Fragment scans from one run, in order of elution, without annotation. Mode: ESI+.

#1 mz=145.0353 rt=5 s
84.9598(100) 122.0193(79) 102.9703(32) 120.9809(18) 121.9663(8) 97.0077(7) 56.9653(4) 85.9630(3) 138.9915(2) 134.0124(2)

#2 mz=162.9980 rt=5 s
139.9822(100) 116.9661(51) 84.9599(48) 140.0298(21) 102.9703(13) 80.9453(13) 120.9810(8) 140.9819(6) 98.9553(5) 134.0125(4) 105.0337(4) 138.9862(4) 116.0023(3) 115.9700(3) 135.0077(3) 143.9968(3) 117.9800(3) 55.9348(3) 90.9479(2)

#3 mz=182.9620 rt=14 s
113.9637(100) 131.9743(64) 159.9693(29) 141.9585(21) 84.0809(16) 142.0352(15) 72.9374(13) 162.9943(11) 160.0460(9) 84.9598(9) 90.9477(8) 134.9989(8) 141.0504(7) 153.0101(7) 128.0195(5) 60.0449(5) 136.0455(5) 109.0762(4) 159.0614(4) 56.9427(4) 135.9999(4) 112.9670(4)

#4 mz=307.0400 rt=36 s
207.0385(100) 208.0421(26) 205.0418(16) 206.0570(9) 307.0398(8) 170.0728(8) 169.0650(4) 86.0966(4) 189.0280(4) 179.0436(3) 147.0766(3) 288.0272(3) 171.0757(3) 289.0106(3) 60.0448(2) 102.0548(2) 132.1018(2)

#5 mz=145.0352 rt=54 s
84.9598(100) 122.0192(82) 102.9702(31) 120.9808(19) 97.0077(7) 121.9661(6) 56.9652(5) 72.0811(4) 138.9914(2) 85.9632(2) 134.0126(2)

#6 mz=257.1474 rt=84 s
140.0681(100) 107.0492(12) 86.0966(4) 70.0656(4) 257.1474(3) 134.0959(3) 74.0121(3) 195.9041(3) 188.9484(3) 215.9892(3) 147.0668(3) 195.9225(2) 55.9163(2) 129.1692(2)

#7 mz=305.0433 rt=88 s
282.0285(100) 264.0173(58) 238.0396(8) 253.8812(8) 220.0292(7) 256.0484(6) 159.8716(4) 109.8558(4) 94.0712(4) 176.0678(4) 73.0724(4)

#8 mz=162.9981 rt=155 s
139.9821(100) 116.9661(54) 140.0298(42) 84.9598(41) 80.9452(11) 102.9703(11) 120.9808(8) 136.0759(6) 130.0521(6) 105.0335(6) 98.9556(5) 121.0466(5) 138.9865(4) 56.9652(4) 134.0124(4)

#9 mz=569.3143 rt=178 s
569.3150(100) 86.0964(14) 70.0656(8) 72.0810(5) 84.0811(3)

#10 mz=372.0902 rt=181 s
166.0863(100) 167.0899(17) 148.0757(15) 291.1697(8) 273.1600(5) 292.1734(4) 149.0793(3) 228.0322(2)

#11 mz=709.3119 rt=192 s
377.1713(100) 502.2550(78) 466.2343(38) 484.2404(24) 609.3295(22) 359.1606(14) 503.2576(14) 591.3184(14) 378.1743(13) 299.1389(7) 126.0913(7) 180.1017(7) 467.2355(6) 363.1547(6) 361.1765(5) 343.1648(5) 485.2485(4) 592.3183(4) 301.1516(4) 86.0963(4) 538.4387(4) 83.0856(4)

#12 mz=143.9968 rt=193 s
84.9598(100) 79.0180(53) 88.0232(44) 122.0192(40) 102.9702(29) 120.9808(19) 56.9652(12) 120.0236(8) 121.9662(7) 70.0128(6) 97.0075(5) 134.0125(5) 97.0286(2) 116.0018(2) 143.9968(2) 138.9913(2)

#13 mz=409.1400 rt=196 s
202.0839(100) 327.1676(53) 148.0732(30) 328.1705(8) 203.0872(6) 120.0805(3) 86.0966(2) 70.0655(2)

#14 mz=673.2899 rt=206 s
344.1732(100) 343.1646(43) 673.2894(27) 345.1757(14) 469.2612(8) 297.1580(5) 298.1663(4) 285.1594(3) 548.2028(3) 86.0965(3) 325.1549(3) 591.3218(3) 164.0704(2) 70.0656(2) 312.2197(2) 84.0809(2)

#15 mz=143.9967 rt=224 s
84.9598(100) 79.0180(74) 88.0232(64) 122.0192(46) 102.9702(33) 120.9808(20) 121.9662(15) 56.9652(14) 120.0235(9) 70.0128(8) 97.0077(5) 134.0123(4) 97.0284(3) 116.0018(3) 138.9915(3) 81.0145(2) 143.9969(2)

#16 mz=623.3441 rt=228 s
344.1731(100) 591.3178(89) 466.2335(85) 343.1654(41) 468.2490(36) 467.2375(32) 301.1537(25) 592.3162(19) 299.1387(13) 345.1767(12) 180.1017(10) 231.1125(10) 329.1487(10) 140.0684(9) 285.1591(9) 469.2542(5) 623.3386(4) 271.1444(4) 287.1403(3) 166.0870(3) 83.0859(3) 81.0704(3)

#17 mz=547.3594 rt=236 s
547.3630(100) 363.2541(3) 361.2367(3) 236.1496(2) 84.0813(2) 121.1009(2) 392.3320(2) 180.1018(2) 430.9034(2) 88.8608(1) 236.8233(1) 88.8666(1) 77.9932(1)

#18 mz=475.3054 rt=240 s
261.1490(100) 247.1329(97) 439.2851(82) 109.1012(80) 166.0864(78) 107.0855(76) 95.0855(63) 121.1010(61) 81.0702(57) 457.2997(52) 421.2720(48) 133.1009(42) 411.2899(41) 147.1171(41) 119.0858(39) 173.1326(36) 429.3006(36) 123.1169(33) 105.0701(31) 373.2740(31) 93.0699(30) 97.0645(28)

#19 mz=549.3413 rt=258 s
300.1828(100) 549.3405(69) 299.1750(48) 301.1888(17) 424.2601(16) 425.2674(15) 426.2754(8) 463.2380(7) 499.2577(6) 481.2451(4) 445.2218(3) 140.0676(3) 227.1531(3) 509.2377(3) 285.1581(3)

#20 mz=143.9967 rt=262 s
79.0180(100) 88.0232(83) 84.9598(59) 121.9661(30) 122.0192(30) 56.9653(18) 102.9702(18) 120.9809(11) 70.0128(9) 62.9294(5) 120.0237(5) 97.0077(4) 97.0287(4) 81.0145(4) 134.0125(3) 91.0275(2) 98.0600(2)

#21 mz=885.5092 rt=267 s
343.1651(100) 885.5135(25) 635.3467(15) 344.1698(8) 510.2596(7) 468.2493(7) 55.0548(5) 83.0855(5) 760.4276(4) 320.8436(4) 559.7963(4) 876.3507(4) 547.7661(4)

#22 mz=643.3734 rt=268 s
210.1125(100) 335.1962(57) 180.1019(29) 126.0912(12) 150.0913(10) 303.1696(10) 500.2221(8) 486.2597(6) 375.1363(6) 211.1152(6) 336.1993(3) 83.0857(3) 275.1754(3) 361.1751(3) 301.1548(2) 501.2240(2) 287.1391(2)

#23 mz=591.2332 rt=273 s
466.1497(100) 330.0971(33) 304.1174(18) 591.2332(16) 467.1538(11) 448.1395(9) 126.0913(9) 83.0856(8) 328.0810(6) 55.0548(5) 107.0492(5) 270.0759(4) 312.0869(4) 420.1426(3) 283.0597(3) 166.0860(3) 202.0859(2) 331.1003(2) 220.0964(2)

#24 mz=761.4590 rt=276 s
355.1883(100) 353.1726(94) 337.1773(27) 431.2766(25) 429.2615(25) 354.1755(18) 430.2638(14) 355.2451(9) 356.1922(7) 427.2459(6) 411.2444(2)

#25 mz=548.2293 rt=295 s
140.0682(100) 461.1983(61) 443.1879(10) 507.2035(10) 479.2092(9) 425.1783(8) 462.2019(7) 407.1695(4) 74.0966(4) 397.1840(3) 395.1702(3)

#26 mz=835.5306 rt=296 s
355.2633(100) 373.2737(59) 356.2666(40) 374.2773(21) 426.3210(10) 337.2518(6) 245.1535(5) 427.3247(4) 213.1634(4) 429.2614(4) 319.2418(4) 391.2842(3) 159.1166(3) 338.2572(2) 199.1478(2)

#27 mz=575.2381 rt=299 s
450.1545(100) 330.0968(70) 575.2394(22) 451.1575(13) 312.0863(7) 331.0992(5) 126.0913(5) 270.0757(5) 202.0867(5) 304.1164(4) 166.0863(4) 83.0856(3) 147.0447(3) 148.0754(2)

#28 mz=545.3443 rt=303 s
545.3500(100) 427.1931(11) 527.3358(11) 236.1646(8) 140.0690(7) 267.9044(6) 407.6929(6) 269.0278(6) 80.0797(5) 291.8449(5)

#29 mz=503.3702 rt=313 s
503.3702(100) 171.1167(10) 121.1009(9) 485.3257(9) 81.0696(8) 95.0855(8) 165.0901(7) 409.9102(7) 132.0817(6) 173.1331(6)

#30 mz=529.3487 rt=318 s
429.2074(100) 529.3553(89) 411.1994(49) 447.2172(44) 470.2334(17) 511.3400(16) 465.2227(15) 140.0685(11) 446.2094(11) 430.2119(10) 409.1806(10) 412.2011(6) 83.0858(4) 511.2710(3) 93.0695(3) 410.1900(3) 123.1174(3) 259.9909(3) 76.8978(2) 82.0350(2)

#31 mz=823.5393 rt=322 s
431.2464(100) 413.2357(82) 449.2571(53) 823.5361(30) 448.2434(23) 467.2681(23) 447.2419(19) 465.2540(18) 395.2266(15) 466.2533(9) 432.2483(7) 430.2363(7) 414.2402(6) 435.2498(5) 429.2343(5) 309.2561(5) 380.2043(4) 347.3618(4) 100.0698(4)

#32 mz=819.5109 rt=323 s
429.2397(100) 447.2416(18) 430.2437(10) 465.2514(7) 819.5078(7) 624.3707(6) 428.3134(4) 413.2650(3)

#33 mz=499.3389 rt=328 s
427.3210(100) 95.0852(70) 143.0018(62) 178.8023(58) 87.8892(58) 145.1010(56) 115.9278(55) 94.9082(53)

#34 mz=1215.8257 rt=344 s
449.2572(100) 431.2459(59) 447.2428(48) 448.2440(28) 823.5441(23) 467.2673(15) 429.2300(14) 413.2363(12) 450.2615(10) 435.2476(9) 822.5307(5) 432.2509(4) 430.2343(4) 91.9261(3) 469.1427(3) 418.2167(3) 466.2554(3) 728.3928(3) 244.0156(3) 125.1602(2) 438.8477(2) 190.1686(2)

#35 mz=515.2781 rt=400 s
469.2458(100) 415.2134(91) 433.2184(74) 451.2266(42) 413.1989(38) 203.0214(26) 357.1725(23) 474.2505(23) 450.2382(21) 432.2278(20) 359.1881(20) 470.2516(19) 341.1771(16) 416.2112(15) 339.1635(9) 399.1823(8) 434.2282(8) 411.1858(7) 414.2193(7) 452.2339(5) 432.2928(5) 289.2659(5)

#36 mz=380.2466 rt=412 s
339.2205(100) 357.2301(45) 321.2098(34) 89.0599(8) 195.1229(8) 222.0167(5) 358.2323(5) 340.2234(5) 55.9647(4) 80.9479(4) 83.0058(4)

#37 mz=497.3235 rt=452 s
497.3200(100) 455.3512(63) 456.3524(40) 155.0099(25) 89.0596(6) 291.7457(6) 75.9936(6) 138.0510(6) 98.9838(6) 63.0131(5)

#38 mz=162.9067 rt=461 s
105.0335(100) 113.9638(24) 122.0711(22) 117.9794(14) 121.9566(13) 101.0756(12)

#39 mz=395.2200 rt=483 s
331.1775(100) 189.0056(77) 174.9900(60) 349.1893(57) 173.0103(53) 177.0061(47) 116.9718(37) 313.1664(35) 116.9844(27) 185.0108(26) 203.0211(22) 145.0160(22) 187.0263(21) 158.9954(19) 367.1978(18) 131.0000(18) 181.0522(16) 209.0839(15) 199.0263(15) 191.0213(9) 170.9947(8) 195.0671(7)

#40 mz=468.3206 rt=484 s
468.3206(100) 319.2609(15) 172.0494(6) 213.0888(2) 334.0821(1) 320.2619(1) 409.7334(1) 394.0776(1) 406.9829(1) 462.3249(1) 187.0182(1) 62.9908(1)

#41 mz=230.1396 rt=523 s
230.1418(100) 165.9623(51) 121.9728(48) 184.8888(32) 148.0867(13) 136.9599(11) 189.1133(9) 120.9645(8) 78.9300(6) 90.8819(6) 64.8942(5) 100.1354(5) 109.1108(5) 72.8956(4) 68.9483(4) 56.9109(4)

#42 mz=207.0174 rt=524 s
115.9640(100) 133.9746(47) 184.0015(15) 165.1136(9) 165.9909(7) 156.9907(5) 116.9717(5) 148.0869(5) 166.0977(4) 84.9598(4) 124.0867(2)

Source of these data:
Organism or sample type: Rattus norvegicus
Mass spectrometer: maXis
Method: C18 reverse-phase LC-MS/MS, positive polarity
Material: feces
Dataset: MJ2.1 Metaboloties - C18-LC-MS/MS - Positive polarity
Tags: MJ2.1 metabolites
